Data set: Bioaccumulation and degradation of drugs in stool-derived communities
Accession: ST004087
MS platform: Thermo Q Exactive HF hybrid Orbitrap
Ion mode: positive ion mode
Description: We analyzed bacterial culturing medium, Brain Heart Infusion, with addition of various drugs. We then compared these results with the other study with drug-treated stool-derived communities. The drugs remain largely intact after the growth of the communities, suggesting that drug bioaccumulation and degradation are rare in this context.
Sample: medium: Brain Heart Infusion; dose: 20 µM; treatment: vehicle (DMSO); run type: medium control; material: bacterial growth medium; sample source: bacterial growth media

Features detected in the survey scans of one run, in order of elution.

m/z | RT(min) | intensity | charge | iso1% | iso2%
72.081 | 0.34 | 3.6e6 | - | - | -
336.803 | 0.34 | 3.0e6 | - | - | -
140.962 | 0.34 | 2.6e6 | - | - | -
142.959 | 0.34 | 2.1e6 | 1 | 16 | -
88.076 | 0.34 | 1.9e6 | - | - | -
233.915 | 0.34 | 1.7e6 | - | - | -
112.095 | 0.34 | 1.7e6 | - | - | -
111.969 | 0.34 | 1.7e6 | - | - | -
98.097 | 0.34 | 1.4e6 | - | - | -
145.954 | 0.34 | 1.3e6 | - | - | -
87.004 | 0.34 | 1.3e6 | - | - | -
137.107 | 0.34 | 1.3e6 | - | - | -
366.798 | 0.34 | 1.2e6 | - | - | -
145.979 | 0.34 | 1.2e6 | - | - | -
129.102 | 0.34 | 1.2e6 | - | - | -
208.191 | 0.34 | 1.1e6 | - | - | -
313.144 | 0.34 | 1.1e6 | - | - | -
185.184 | 0.34 | 1.1e6 | - | - | -
100.932 | 0.34 | 9.5e5 | - | - | -
259.894 | 0.34 | 8.7e5 | - | - | -
462.727 | 0.34 | 7.3e5 | - | - | -
130.098 | 0.34 | 7.2e5 | - | - | -
118.123 | 0.34 | 6.8e5 | - | - | -
114.964 | 0.34 | 6.8e5 | - | - | -
114.957 | 0.34 | 6.2e5 | - | - | -
338.803 | 0.34 | 5.8e5 | - | - | -
300.897 | 0.34 | 4.8e5 | - | - | -
96.962 | 0.34 | 4.6e5 | - | - | -
99.011 | 0.34 | 4.1e5 | - | - | -
233.112 | 0.34 | 3.7e5 | - | - | -
368.794 | 0.34 | 3.6e5 | - | - | -
359.819 | 0.34 | 4.3e6 | 1 | 11 | -
285.894 | 0.34 | 3.7e6 | - | - | -
118.065 | 0.34 | 2.8e6 | - | - | -
464.723 | 0.34 | 2.3e6 | 1 | 18 | 19
223.988 | 0.34 | 2.1e6 | - | - | -
505.750 | 0.34 | 2.0e6 | - | - | -
303.904 | 0.34 | 1.6e6 | - | - | -
364.798 | 0.34 | 1.5e6 | - | - | -
157.974 | 0.34 | 1.3e6 | - | - | -
